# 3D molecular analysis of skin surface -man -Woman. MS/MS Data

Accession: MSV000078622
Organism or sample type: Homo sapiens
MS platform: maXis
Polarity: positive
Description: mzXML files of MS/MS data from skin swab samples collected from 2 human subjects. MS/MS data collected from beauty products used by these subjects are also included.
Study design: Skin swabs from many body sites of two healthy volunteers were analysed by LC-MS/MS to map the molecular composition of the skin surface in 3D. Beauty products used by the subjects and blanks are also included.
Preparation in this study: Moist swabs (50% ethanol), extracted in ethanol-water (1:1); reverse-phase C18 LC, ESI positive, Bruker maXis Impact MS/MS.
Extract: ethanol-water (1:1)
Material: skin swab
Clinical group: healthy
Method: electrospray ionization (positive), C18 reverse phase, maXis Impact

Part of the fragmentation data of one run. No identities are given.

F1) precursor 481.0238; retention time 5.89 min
peak 111.119 I=767
peak 122.027 I=451
peak 141.090 I=621
peak 210.965 I=439
peak 213.130 I=572
peak 221.112 I=512
peak 227.133 I=512
peak 233.803 I=658
peak 244.012 I=426
peak 309.894 I=487
peak 311.103 I=694
peak 319.201 I=670
peak 373.853 I=633
peak 389.151 I=597
peak 393.257 I=475
peak 418.004 I=439
peak 440.272 I=560
peak 441.133 I=572
peak 447.796 I=390
peak 462.999 I=378
peak 478.961 I=646
peak 479.285 I=999

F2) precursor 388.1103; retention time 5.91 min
peak 149.030 I=522
peak 180.927 I=716
peak 182.147 I=731
peak 197.243 I=656
peak 226.890 I=507
peak 244.099 I=686
peak 258.153 I=790
peak 260.213 I=760
peak 269.252 I=969
peak 270.246 I=999
peak 286.869 I=522
peak 287.075 I=835
peak 290.253 I=462
peak 308.246 I=567
peak 322.895 I=626
peak 339.345 I=611
peak 343.917 I=403
peak 347.121 I=477
peak 349.178 I=582
peak 353.168 I=611
peak 365.104 I=507
peak 372.234 I=492

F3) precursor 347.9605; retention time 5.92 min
peak 139.142 I=319
peak 161.001 I=37
peak 163.073 I=337
peak 193.123 I=269
peak 203.131 I=244
peak 205.070 I=300
peak 254.909 I=269
peak 280.198 I=343
peak 289.159 I=244
peak 290.155 I=306
peak 292.308 I=156
peak 293.210 I=200
peak 299.710 I=87
peak 300.186 I=244
peak 302.920 I=312
peak 306.139 I=293
peak 307.258 I=237
peak 309.176 I=194
peak 309.221 I=181
peak 328.317 I=181
peak 346.336 I=999

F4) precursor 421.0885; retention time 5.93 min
peak 126.057 I=999
peak 136.975 I=620
peak 176.206 I=859
peak 221.123 I=899
peak 269.077 I=779
peak 296.292 I=739
peak 297.290 I=679
peak 307.708 I=959
peak 318.174 I=859
peak 320.204 I=679
peak 333.141 I=859
peak 339.187 I=659
peak 343.928 I=539
peak 350.861 I=899
peak 358.940 I=919
peak 363.339 I=919
peak 364.169 I=879
peak 367.183 I=400
peak 417.158 I=639
peak 419.144 I=799
peak 419.225 I=639
peak 419.266 I=320

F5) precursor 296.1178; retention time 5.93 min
peak 99.111 I=394
peak 113.058 I=227
peak 137.135 I=326
peak 160.140 I=250
peak 161.096 I=273
peak 161.141 I=999
peak 199.857 I=348
peak 232.044 I=310
peak 235.037 I=273
peak 248.101 I=515
peak 257.254 I=348
peak 279.192 I=265
peak 291.723 I=45
peak 294.135 I=356
peak 294.244 I=348

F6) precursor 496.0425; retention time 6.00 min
peak 98.988 I=419
peak 102.057 I=374
peak 104.111 I=808
peak 125.003 I=450
peak 184.075 I=999
peak 189.043 I=351
peak 211.121 I=313
peak 239.131 I=328
peak 247.027 I=328
peak 269.986 I=366
peak 278.349 I=366
peak 307.178 I=412
peak 335.212 I=313
peak 371.153 I=351
peak 400.803 I=313
peak 401.174 I=328
peak 406.216 I=320
peak 425.208 I=328
peak 451.653 I=320
peak 452.148 I=396
peak 457.168 I=351
peak 478.318 I=511

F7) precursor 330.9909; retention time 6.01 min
peak 203.105 I=802
peak 206.234 I=535
peak 217.067 I=296
peak 256.124 I=577
peak 269.130 I=563
peak 269.270 I=436
peak 289.151 I=999
peak 289.251 I=464
peak 290.152 I=436
peak 295.180 I=549
peak 296.155 I=647
peak 302.937 I=281
peak 307.087 I=788
peak 310.314 I=675
peak 313.002 I=183
peak 314.237 I=70
peak 329.075 I=493
peak 329.158 I=324

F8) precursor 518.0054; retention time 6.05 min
peak 185.116 I=719
peak 243.148 I=879
peak 285.072 I=799
peak 290.901 I=779
peak 326.179 I=899
peak 330.018 I=719
peak 357.148 I=759
peak 359.910 I=959
peak 385.263 I=799
peak 451.185 I=999
peak 451.243 I=999
peak 456.228 I=839
peak 459.268 I=839
peak 469.100 I=719
peak 479.214 I=819
peak 499.356 I=879
peak 506.291 I=819
peak 509.332 I=979
peak 510.003 I=819
peak 515.255 I=859
peak 515.328 I=919
peak 515.365 I=859

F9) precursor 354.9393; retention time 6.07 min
peak 100.982 I=270
peak 113.083 I=310
peak 125.093 I=201
peak 164.946 I=201
peak 211.000 I=270
peak 211.096 I=270
peak 216.856 I=247
peak 269.208 I=230
peak 283.241 I=327
peak 289.146 I=247
peak 295.274 I=247
peak 296.152 I=212
peak 296.285 I=235
peak 313.180 I=999
peak 315.174 I=281
peak 331.193 I=207
peak 331.299 I=425
peak 332.300 I=230
peak 339.324 I=241
peak 351.208 I=201
peak 353.271 I=373
peak 353.356 I=258

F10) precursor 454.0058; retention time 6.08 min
peak 165.071 I=549
peak 166.088 I=866
peak 199.132 I=999
peak 208.246 I=649
peak 264.184 I=633
peak 277.215 I=566
peak 315.168 I=633
peak 325.217 I=566
peak 369.143 I=666
peak 369.246 I=699
peak 372.167 I=566
peak 380.082 I=566
peak 393.127 I=516
peak 406.874 I=483
peak 408.164 I=682
peak 410.193 I=599
peak 428.172 I=766
peak 429.165 I=549
peak 451.117 I=533
peak 451.197 I=816
peak 451.387 I=716
peak 451.772 I=583

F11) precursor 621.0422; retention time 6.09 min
peak 133.089 I=999
peak 146.093 I=515
peak 223.021 I=474
peak 249.159 I=434
peak 259.886 I=585
peak 265.158 I=424
peak 271.243 I=454
peak 292.196 I=424
peak 301.868 I=515
peak 303.915 I=555
peak 325.141 I=525
peak 378.841 I=717
peak 381.013 I=515
peak 436.244 I=656
peak 436.343 I=525
peak 453.189 I=404
peak 485.512 I=706
peak 555.047 I=535
peak 582.343 I=494
peak 595.033 I=494
peak 603.373 I=464
peak 611.839 I=535

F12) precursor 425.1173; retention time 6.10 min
peak 95.087 I=202
peak 155.099 I=172
peak 197.126 I=163
peak 197.157 I=207
peak 227.067 I=150
peak 259.005 I=158
peak 263.156 I=158
peak 283.169 I=326
peak 307.237 I=207
peak 313.213 I=172
peak 317.184 I=238
peak 322.310 I=999
peak 323.310 I=286
peak 338.960 I=172
peak 341.206 I=189
peak 357.164 I=194
peak 393.316 I=180
peak 407.255 I=189
peak 408.131 I=194
peak 409.338 I=189
peak 423.300 I=185
peak 423.316 I=158

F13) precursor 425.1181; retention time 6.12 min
peak 104.043 I=464
peak 112.899 I=350
peak 170.949 I=333
peak 181.953 I=307
peak 213.144 I=333
peak 215.981 I=421
peak 249.080 I=421
peak 273.173 I=315
peak 297.238 I=368
peak 298.956 I=394
peak 322.313 I=999
peak 322.737 I=307
peak 323.309 I=710
peak 323.343 I=377
peak 324.316 I=394
peak 326.132 I=315
peak 365.136 I=307
peak 367.145 I=500
peak 378.329 I=377
peak 386.666 I=350
peak 416.727 I=412
peak 423.321 I=350

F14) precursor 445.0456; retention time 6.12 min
peak 161.104 I=678
peak 171.124 I=838
peak 173.134 I=285
peak 202.088 I=999
peak 240.987 I=927
peak 284.917 I=820
peak 306.978 I=535
peak 312.189 I=500
peak 343.991 I=749
peak 351.189 I=749
peak 357.148 I=874
peak 357.226 I=410
peak 359.238 I=624
peak 367.115 I=642
peak 389.139 I=571
peak 397.288 I=500
peak 401.345 I=606
peak 402.897 I=500
peak 403.005 I=588
peak 440.214 I=588
peak 443.355 I=749

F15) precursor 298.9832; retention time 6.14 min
peak 97.993 I=856
peak 125.867 I=265
peak 131.088 I=754
peak 183.136 I=856
peak 195.103 I=999
peak 207.032 I=897
peak 239.097 I=978
peak 239.239 I=835
peak 241.052 I=775
peak 245.285 I=347
peak 257.010 I=897
peak 257.249 I=795
peak 271.125 I=795
peak 275.243 I=897
peak 283.180 I=835
peak 297.233 I=917
peak 297.348 I=245

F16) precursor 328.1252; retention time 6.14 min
peak 106.894 I=187
peak 106.957 I=235
peak 151.076 I=135
peak 153.086 I=148
peak 177.018 I=122
peak 183.120 I=169
peak 255.093 I=156
peak 264.122 I=256
peak 280.227 I=178
peak 280.304 I=165
peak 281.288 I=182
peak 285.278 I=348
peak 286.283 I=235
peak 289.160 I=169
peak 291.890 I=109
peak 292.315 I=191
peak 297.839 I=143
peak 310.309 I=999
peak 311.318 I=104
peak 313.188 I=91
peak 326.150 I=156
peak 326.322 I=174

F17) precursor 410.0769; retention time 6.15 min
peak 118.882 I=492
peak 133.099 I=983
peak 157.103 I=590
peak 215.101 I=639
peak 227.210 I=705
peak 228.875 I=508
peak 253.205 I=459
peak 293.984 I=884
peak 324.961 I=524
peak 339.873 I=492
peak 345.406 I=737
peak 361.187 I=590
peak 365.275 I=639
peak 371.168 I=999
peak 373.226 I=623
peak 375.255 I=459
peak 380.267 I=426
peak 380.912 I=524
peak 384.170 I=524
peak 389.171 I=639
peak 391.333 I=508
peak 408.187 I=573

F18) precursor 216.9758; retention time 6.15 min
peak 90.978 I=959
peak 138.055 I=879
peak 155.925 I=100
peak 164.091 I=999

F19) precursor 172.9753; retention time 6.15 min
peak 90.906 I=977
peak 115.056 I=910
peak 128.024 I=866
peak 129.872 I=488
peak 131.969 I=732
peak 132.001 I=866
peak 132.070 I=510
peak 132.143 I=200
peak 150.968 I=866
peak 167.020 I=888
peak 168.115 I=999

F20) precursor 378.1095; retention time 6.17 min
peak 250.086 I=424
peak 255.087 I=849
peak 256.210 I=574
peak 278.967 I=874
peak 313.192 I=999
peak 334.003 I=749
peak 335.161 I=649
peak 335.835 I=574
peak 361.191 I=549

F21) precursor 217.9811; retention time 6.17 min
peak 121.066 I=893
peak 130.013 I=999
peak 160.986 I=850
peak 216.200 I=361

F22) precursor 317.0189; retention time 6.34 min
peak 183.072 I=148
peak 206.129 I=121
peak 213.031 I=152
peak 214.929 I=144
peak 219.207 I=125
peak 257.253 I=156
peak 299.173 I=98
peak 301.121 I=191
peak 313.957 I=113
peak 315.126 I=148
peak 315.228 I=999
peak 315.298 I=70
peak 315.344 I=152

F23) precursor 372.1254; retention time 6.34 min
peak 111.082 I=150
peak 150.016 I=117
peak 187.057 I=146
peak 202.063 I=150
peak 255.109 I=237
peak 271.197 I=175
peak 273.108 I=150
peak 283.090 I=200
peak 283.263 I=999
peak 284.269 I=466
peak 285.274 I=137
peak 286.276 I=137
peak 287.976 I=146
peak 298.224 I=171
peak 310.322 I=175
peak 311.314 I=137
peak 325.220 I=129
peak 329.180 I=221
peak 342.200 I=117
peak 354.348 I=150
peak 369.246 I=121
peak 370.363 I=141

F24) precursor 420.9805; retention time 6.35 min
peak 202.995 I=617
peak 216.968 I=602
peak 221.042 I=147
peak 245.064 I=235
peak 275.950 I=456
peak 321.142 I=999
peak 322.141 I=544
peak 338.964 I=529
peak 341.265 I=397
peak 342.263 I=500
peak 353.266 I=529
peak 358.379 I=632
peak 365.133 I=588
peak 382.277 I=690
peak 400.226 I=573
peak 401.014 I=411
peak 403.769 I=485
peak 403.917 I=779
peak 415.117 I=514
peak 418.937 I=573
peak 419.237 I=397
peak 419.275 I=573

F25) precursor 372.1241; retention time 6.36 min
peak 111.124 I=662
peak 148.162 I=247
peak 155.102 I=426
peak 187.026 I=269
peak 219.063 I=449
peak 227.148 I=539
peak 239.242 I=393
peak 244.074 I=572
peak 255.223 I=505
peak 263.234 I=426
peak 283.261 I=999
peak 284.262 I=876
peak 297.270 I=292
peak 301.118 I=382
peak 309.250 I=292
peak 312.323 I=460
peak 315.178 I=281
peak 319.311 I=281
peak 370.287 I=112
peak 370.325 I=370
peak 370.364 I=606

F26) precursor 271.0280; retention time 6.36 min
peak 82.927 I=641
peak 128.953 I=700
peak 135.004 I=820
peak 135.864 I=298
peak 158.963 I=999
peak 171.142 I=328
peak 177.005 I=566
peak 181.160 I=551
peak 188.923 I=402
peak 189.112 I=536
peak 246.081 I=164
peak 250.912 I=820
peak 265.158 I=507

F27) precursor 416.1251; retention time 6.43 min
peak 138.053 I=472
peak 152.117 I=430
peak 244.090 I=494
peak 249.074 I=408
peak 295.881 I=333
peak 297.278 I=999
peak 298.276 I=978
peak 309.274 I=397
peak 311.181 I=290
peak 314.200 I=365
peak 314.927 I=419
peak 329.183 I=591
peak 357.896 I=494
peak 360.250 I=440
peak 372.166 I=311
peak 373.167 I=902
peak 373.964 I=591
peak 374.307 I=215
peak 380.310 I=204
peak 388.214 I=387
peak 397.281 I=268
peak 401.285 I=354

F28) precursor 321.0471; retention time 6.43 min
peak 184.937 I=673
peak 185.159 I=576
peak 188.133 I=653
peak 193.909 I=749
peak 213.892 I=500
peak 234.967 I=999
peak 247.090 I=461
peak 272.900 I=595
peak 278.159 I=154
peak 295.929 I=787
peak 319.066 I=673
peak 319.144 I=538
peak 319.246 I=749

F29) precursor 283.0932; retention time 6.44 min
peak 121.018 I=531
peak 122.988 I=375
peak 140.146 I=328
peak 147.117 I=140
peak 153.164 I=515
peak 161.129 I=172
peak 179.986 I=187
peak 183.174 I=734
peak 221.153 I=593
peak 241.021 I=500
peak 241.213 I=874
peak 245.223 I=562
peak 263.017 I=999
peak 263.240 I=656
peak 265.254 I=656
peak 265.706 I=437
peak 266.216 I=656
peak 266.963 I=624
peak 267.073 I=250
peak 267.158 I=593
peak 269.299 I=203
peak 281.278 I=796

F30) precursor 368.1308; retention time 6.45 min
peak 91.054 I=290
peak 125.142 I=228
peak 171.140 I=222
peak 201.035 I=240
peak 210.162 I=253
peak 256.940 I=333
peak 267.239 I=352
peak 269.166 I=314
peak 274.066 I=364
peak 275.907 I=253
peak 298.138 I=247
peak 309.151 I=278
peak 310.090 I=240
peak 315.302 I=259
peak 321.209 I=259
peak 327.199 I=999
peak 328.205 I=290
peak 345.200 I=228
peak 350.295 I=259
peak 350.338 I=296
peak 363.111 I=278
peak 366.235 I=253

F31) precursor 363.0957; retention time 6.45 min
peak 133.092 I=518
peak 150.133 I=839
peak 156.027 I=89
peak 165.862 I=571
peak 168.113 I=803
peak 177.111 I=892
peak 185.962 I=285
peak 191.019 I=999
peak 234.967 I=767
peak 260.329 I=981
peak 303.370 I=89
peak 317.000 I=785
peak 322.730 I=606
peak 357.723 I=910
peak 359.925 I=518
peak 361.102 I=589
peak 361.229 I=553

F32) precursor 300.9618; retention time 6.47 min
peak 85.918 I=413
peak 136.923 I=471
peak 151.147 I=69
peak 153.130 I=678
peak 159.899 I=333
peak 173.074 I=379
peak 213.040 I=712
peak 217.886 I=367
peak 227.133 I=345
peak 229.035 I=459
peak 245.080 I=367
peak 245.151 I=253
peak 257.249 I=999
peak 258.259 I=471
peak 259.251 I=299
peak 263.241 I=586
peak 280.234 I=390
peak 280.778 I=57
peak 298.276 I=563
peak 299.129 I=574
peak 299.370 I=287

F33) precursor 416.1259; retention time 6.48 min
peak 107.091 I=723
peak 136.923 I=844
peak 140.069 I=758
peak 152.149 I=741
peak 198.130 I=758
peak 242.070 I=758
peak 265.165 I=689
peak 282.886 I=655
peak 297.280 I=931
peak 298.299 I=620
peak 334.129 I=620
peak 339.147 I=706
peak 345.051 I=741
peak 351.159 I=568
peak 373.772 I=999
peak 374.165 I=568
peak 375.961 I=672
peak 397.265 I=586
peak 399.283 I=672
peak 408.783 I=792
peak 414.285 I=603
peak 414.347 I=672

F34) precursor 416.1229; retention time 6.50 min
peak 136.921 I=391
peak 193.912 I=564
peak 201.981 I=586
peak 227.130 I=380
peak 254.020 I=423
peak 284.297 I=445
peak 293.961 I=467
peak 297.023 I=478
peak 297.280 I=999
peak 298.280 I=445
peak 298.307 I=445
peak 301.149 I=467
peak 332.949 I=521
peak 351.158 I=564
peak 368.127 I=576
peak 372.166 I=402
peak 383.843 I=532
peak 389.089 I=434
peak 394.023 I=434
peak 413.254 I=445
peak 414.273 I=500
peak 414.351 I=586

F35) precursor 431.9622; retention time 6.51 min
peak 195.067 I=289
peak 226.956 I=258
peak 231.133 I=239
peak 259.101 I=214
peak 269.306 I=220
peak 275.190 I=314
peak 289.109 I=251
peak 292.104 I=333
peak 301.143 I=584
peak 309.272 I=440
peak 310.285 I=283
peak 353.251 I=320
peak 370.984 I=314
peak 409.170 I=295
peak 409.294 I=264
peak 415.250 I=289
peak 425.500 I=427
peak 429.046 I=270
peak 429.112 I=308
peak 429.317 I=923
peak 429.376 I=999
peak 430.329 I=245

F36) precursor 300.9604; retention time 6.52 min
peak 105.058 I=275
peak 117.013 I=358
peak 118.858 I=339
peak 183.926 I=403
peak 192.811 I=431
peak 209.039 I=348
peak 212.854 I=303
peak 212.921 I=312
peak 213.014 I=293
peak 237.877 I=339
peak 243.012 I=385
peak 245.080 I=999
peak 257.157 I=312
peak 257.252 I=514
peak 262.198 I=293
peak 276.747 I=303
peak 284.955 I=431
peak 291.156 I=376
peak 298.850 I=266
peak 299.160 I=312
peak 299.191 I=275
peak 299.235 I=330

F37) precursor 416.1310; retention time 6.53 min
peak 127.111 I=573
peak 133.090 I=925
peak 229.135 I=851
peak 251.120 I=832
peak 279.232 I=832
peak 280.951 I=758
peak 291.737 I=813
peak 297.115 I=721
peak 298.286 I=758
peak 326.258 I=869
peak 370.164 I=555
peak 374.165 I=999
peak 375.128 I=666
peak 375.182 I=777
peak 376.996 I=777
peak 382.203 I=832
peak 399.271 I=573
peak 413.099 I=703
peak 413.225 I=536
peak 414.096 I=740
peak 414.281 I=647
peak 414.358 I=647

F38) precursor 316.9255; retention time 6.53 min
peak 132.102 I=153
peak 132.118 I=69
peak 245.198 I=31
peak 270.915 I=119
peak 271.961 I=128
peak 286.189 I=103
peak 288.088 I=160
peak 315.112 I=172
peak 315.226 I=999

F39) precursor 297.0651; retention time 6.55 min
peak 139.112 I=345
peak 153.127 I=430
peak 162.157 I=420
peak 163.113 I=345
peak 169.124 I=616
peak 177.161 I=318
peak 221.061 I=364
peak 223.096 I=280
peak 226.962 I=411
peak 235.202 I=411
peak 235.239 I=467
peak 239.245 I=345
peak 251.233 I=401
peak 255.265 I=476
peak 257.249 I=290
peak 261.213 I=439
peak 279.229 I=999
peak 280.232 I=327
peak 281.261 I=439
peak 295.153 I=336
peak 295.201 I=336
peak 295.252 I=308

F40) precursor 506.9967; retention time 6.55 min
peak 131.091 I=753
peak 146.093 I=768
peak 147.064 I=630
peak 188.109 I=861
peak 203.074 I=676
peak 216.921 I=615
peak 225.116 I=830
peak 261.046 I=753
peak 311.276 I=645
peak 312.298 I=630
peak 345.007 I=815
peak 371.997 I=968
peak 391.357 I=630
peak 425.795 I=584
peak 449.794 I=615
peak 463.954 I=584
peak 469.186 I=692
peak 471.227 I=600
peak 485.740 I=999
peak 498.312 I=645
peak 505.329 I=615
peak 505.400 I=676

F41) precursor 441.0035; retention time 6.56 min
peak 171.069 I=781
peak 186.885 I=563
peak 199.146 I=727
peak 215.180 I=854
peak 221.132 I=763
peak 271.151 I=599
peak 275.164 I=781
peak 295.224 I=890
peak 323.292 I=745
peak 339.140 I=690
peak 340.321 I=690
peak 372.173 I=999
peak 376.949 I=745
peak 381.297 I=527
peak 403.917 I=636
peak 406.894 I=618
peak 411.083 I=799
peak 431.320 I=618
peak 432.018 I=781
peak 439.145 I=563
peak 439.258 I=654
peak 439.329 I=927

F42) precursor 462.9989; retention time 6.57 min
peak 181.983 I=530
peak 221.115 I=629
peak 226.001 I=456
peak 232.142 I=407
peak 245.108 I=481
peak 327.968 I=728
peak 331.183 I=382
peak 356.332 I=345
peak 358.010 I=333
peak 365.162 I=382
peak 394.126 I=592
peak 395.284 I=493
peak 402.223 I=358
peak 411.290 I=579
peak 425.155 I=419
peak 438.821 I=419
peak 441.104 I=333
peak 455.073 I=555
peak 461.079 I=456
peak 461.177 I=382
peak 461.275 I=999
peak 461.356 I=395

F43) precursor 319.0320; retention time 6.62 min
peak 188.129 I=979
peak 205.107 I=960
peak 219.941 I=490
peak 227.198 I=685
peak 245.032 I=627
peak 278.152 I=646
peak 281.111 I=881
peak 283.163 I=627
peak 296.172 I=881
peak 306.052 I=764
peak 306.843 I=313
peak 316.225 I=999
peak 317.071 I=744
peak 317.222 I=823

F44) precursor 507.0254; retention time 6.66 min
peak 109.973 I=985
peak 129.068 I=591
peak 160.136 I=578
peak 171.067 I=999
peak 171.106 I=512
peak 211.787 I=526
peak 236.887 I=473
peak 243.115 I=591
peak 251.154 I=539
peak 283.271 I=683
peak 288.807 I=605
peak 312.116 I=500
peak 313.872 I=578
peak 321.223 I=447
peak 395.126 I=486
peak 416.211 I=605
peak 447.787 I=447
peak 450.786 I=460
peak 451.221 I=539
peak 466.289 I=486
peak 505.302 I=526
peak 505.359 I=565

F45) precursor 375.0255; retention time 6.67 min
peak 111.040 I=683
peak 135.007 I=999
peak 154.028 I=833
peak 165.127 I=666
peak 199.098 I=649
peak 213.019 I=583
peak 225.023 I=216
peak 259.091 I=633
peak 272.144 I=583
peak 290.979 I=633
peak 293.974 I=866
peak 294.927 I=633
peak 301.180 I=932
peak 304.974 I=683
peak 314.193 I=683
peak 333.167 I=749
peak 358.235 I=566
peak 362.224 I=733
peak 367.966 I=83
peak 371.436 I=500
peak 373.272 I=799
peak 373.387 I=516

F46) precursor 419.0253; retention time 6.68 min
peak 111.088 I=493
peak 132.989 I=428
peak 171.004 I=454
peak 217.064 I=571
peak 254.140 I=999
peak 290.704 I=610
peak 315.701 I=350
peak 327.182 I=337
peak 328.934 I=363
peak 333.163 I=428
peak 335.908 I=441
peak 353.183 I=402
peak 357.178 I=519
peak 373.887 I=506
peak 380.252 I=597
peak 380.749 I=623
peak 408.244 I=519
peak 416.069 I=376
peak 416.373 I=363
peak 417.134 I=571
peak 417.329 I=506
peak 417.369 I=454

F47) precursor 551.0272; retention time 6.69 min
peak 128.953 I=622
peak 133.092 I=557
peak 217.883 I=819
peak 221.141 I=688
peak 250.927 I=622
peak 270.980 I=639
peak 273.157 I=639
peak 293.231 I=557
peak 315.294 I=606
peak 358.009 I=655
peak 422.213 I=590
peak 447.433 I=950
peak 465.241 I=639
peak 474.351 I=590
peak 480.260 I=573
peak 491.366 I=786
peak 507.806 I=835
peak 511.341 I=606
peak 512.327 I=803
peak 527.985 I=852
peak 539.304 I=999
peak 548.357 I=753

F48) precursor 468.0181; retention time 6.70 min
peak 119.086 I=478
peak 123.131 I=489
peak 154.099 I=510
peak 191.927 I=489
peak 217.957 I=597
peak 257.256 I=608
peak 299.735 I=521
peak 313.174 I=554
peak 357.742 I=532
peak 359.034 I=521
peak 373.938 I=489
peak 374.226 I=510
peak 382.051 I=478
peak 384.228 I=543
peak 423.835 I=554
peak 425.298 I=510
peak 435.293 I=576
peak 447.286 I=478
peak 457.804 I=999
peak 465.308 I=858
peak 465.818 I=684
peak 466.352 I=608

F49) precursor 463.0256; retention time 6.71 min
peak 98.036 I=578
peak 135.007 I=648
peak 168.988 I=771
peak 249.152 I=789
peak 270.018 I=508
peak 277.141 I=613
peak 277.218 I=701
peak 278.950 I=719
peak 295.235 I=543
peak 319.215 I=543
peak 320.183 I=911
peak 329.194 I=508
peak 345.055 I=771
peak 373.711 I=789
peak 377.199 I=771
peak 382.172 I=578
peak 383.063 I=596
peak 417.252 I=543
peak 420.865 I=911
peak 424.257 I=789
peak 460.818 I=999
peak 461.290 I=876

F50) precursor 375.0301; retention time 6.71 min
peak 107.087 I=999
peak 138.823 I=510
peak 169.198 I=850
peak 241.043 I=595
peak 265.181 I=531
peak 265.281 I=255
peak 269.267 I=722
peak 275.035 I=659
peak 283.257 I=702
peak 290.983 I=680
peak 297.249 I=807
peak 327.989 I=957
peak 359.265 I=680
peak 372.345 I=744
peak 373.207 I=914
peak 373.266 I=361
peak 373.340 I=999

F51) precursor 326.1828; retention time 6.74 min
peak 110.979 I=585
peak 129.082 I=599
peak 135.007 I=585
peak 138.100 I=528
peak 153.130 I=785
peak 179.183 I=599
peak 196.063 I=385
peak 199.168 I=642
peak 205.894 I=571
peak 227.757 I=400
peak 246.993 I=613
peak 267.262 I=542
peak 285.279 I=999
peak 289.135 I=613
peak 293.299 I=457
peak 294.910 I=571
peak 303.287 I=599
peak 310.311 I=385
peak 321.948 I=400
peak 322.934 I=471
peak 324.191 I=585
peak 324.255 I=585

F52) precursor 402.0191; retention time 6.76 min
peak 95.091 I=565
peak 135.002 I=591
peak 136.068 I=381
peak 245.160 I=184
peak 270.061 I=263
peak 272.801 I=657
peak 304.737 I=315
peak 342.914 I=250
peak 343.205 I=486
peak 346.279 I=605
peak 362.182 I=671
peak 363.330 I=605
peak 373.675 I=657
peak 387.187 I=381
peak 391.254 I=473
peak 396.412 I=302
peak 399.226 I=355
peak 399.309 I=999
peak 399.358 I=315
peak 399.751 I=684
peak 400.098 I=460
peak 400.313 I=408

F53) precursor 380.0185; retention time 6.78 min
peak 137.131 I=922
peak 188.961 I=961
peak 275.913 I=941
peak 293.101 I=711
peak 296.179 I=557
peak 309.193 I=691
peak 315.005 I=999
peak 315.888 I=711
peak 318.941 I=672
peak 330.879 I=634
peak 339.144 I=653
peak 347.173 I=999
peak 378.035 I=346
peak 378.326 I=672

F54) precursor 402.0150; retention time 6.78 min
peak 135.000 I=594
peak 177.135 I=446
peak 195.103 I=553
peak 209.010 I=540
peak 231.088 I=553
peak 245.154 I=392
peak 281.248 I=513
peak 283.267 I=715
peak 284.263 I=446
peak 297.305 I=446
peak 301.128 I=378
peak 301.266 I=500
peak 334.174 I=472
peak 343.227 I=621
peak 343.253 I=486
peak 363.327 I=364
peak 373.122 I=540
peak 381.262 I=472
peak 399.304 I=999
peak 399.402 I=607
peak 400.284 I=392
peak 400.318 I=364

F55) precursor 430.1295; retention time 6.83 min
peak 109.100 I=100
peak 123.118 I=83
peak 142.128 I=95
peak 149.135 I=102
peak 152.046 I=118
peak 183.209 I=107
peak 226.959 I=123
peak 256.796 I=107
peak 272.125 I=95
peak 311.295 I=999
peak 312.298 I=192
peak 313.284 I=88
peak 327.157 I=90
peak 340.876 I=137
peak 355.157 I=97
peak 356.715 I=109
peak 366.917 I=88
peak 386.166 I=83
peak 389.273 I=118
peak 407.962 I=128
peak 412.946 I=104
peak 428.379 I=102

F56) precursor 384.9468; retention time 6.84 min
peak 105.072 I=666
peak 118.989 I=999
peak 131.000 I=759
peak 211.153 I=722
peak 241.068 I=389
peak 264.080 I=851
peak 315.030 I=555
peak 316.979 I=555
peak 318.192 I=537
peak 319.984 I=185
peak 324.262 I=407
peak 340.281 I=148
peak 341.210 I=518
peak 345.151 I=407
peak 361.040 I=167
peak 382.191 I=833
peak 383.234 I=759
peak 383.320 I=555

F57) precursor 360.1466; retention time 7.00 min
peak 91.052 I=772
peak 106.017 I=469
peak 110.866 I=772
peak 112.063 I=500
peak 117.073 I=712
peak 123.078 I=666
peak 210.107 I=651
peak 228.117 I=621
peak 232.129 I=742
peak 269.306 I=469
peak 269.905 I=560
peak 270.198 I=500
peak 274.078 I=651
peak 278.990 I=666
peak 286.246 I=651
peak 299.208 I=818
peak 315.194 I=999
peak 319.115 I=742
peak 341.302 I=636
peak 357.294 I=515
peak 358.164 I=500
peak 358.235 I=560

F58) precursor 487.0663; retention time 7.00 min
peak 134.088 I=589
peak 166.093 I=642
peak 167.110 I=946
peak 221.088 I=89
peak 227.051 I=517
peak 255.229 I=642
peak 288.922 I=785
peak 301.854 I=589
peak 326.200 I=571
peak 326.858 I=821
peak 411.136 I=268
peak 421.997 I=517
peak 426.345 I=553
peak 429.767 I=624
peak 430.299 I=660
peak 431.183 I=785
peak 453.244 I=624
peak 466.177 I=535
peak 467.330 I=892
peak 469.289 I=749
peak 483.838 I=999
peak 485.345 I=535

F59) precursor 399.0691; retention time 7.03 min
peak 132.991 I=642
peak 136.844 I=71
peak 146.881 I=557
peak 167.092 I=214
peak 176.154 I=657
peak 209.770 I=200
peak 253.202 I=500
peak 259.078 I=614
peak 279.153 I=500
peak 309.148 I=728
peak 311.293 I=999
peak 312.297 I=542
peak 328.029 I=500
peak 347.681 I=542
peak 379.158 I=542
peak 380.283 I=771
peak 380.838 I=371
peak 381.223 I=614
peak 383.289 I=371
peak 397.221 I=357
peak 397.269 I=471
peak 397.404 I=514

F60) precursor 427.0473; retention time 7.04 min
peak 126.874 I=344
peak 197.045 I=428
peak 220.928 I=260
peak 223.066 I=151
peak 226.950 I=227
peak 245.023 I=159
peak 273.776 I=176
peak 303.679 I=512
peak 311.205 I=453
peak 335.901 I=285
peak 338.243 I=193
peak 365.177 I=210
peak 384.193 I=302
peak 385.185 I=277
peak 398.285 I=311
peak 400.472 I=210
peak 409.366 I=193
peak 409.814 I=386
peak 424.350 I=311
peak 425.206 I=999
peak 425.295 I=672
peak 425.355 I=369
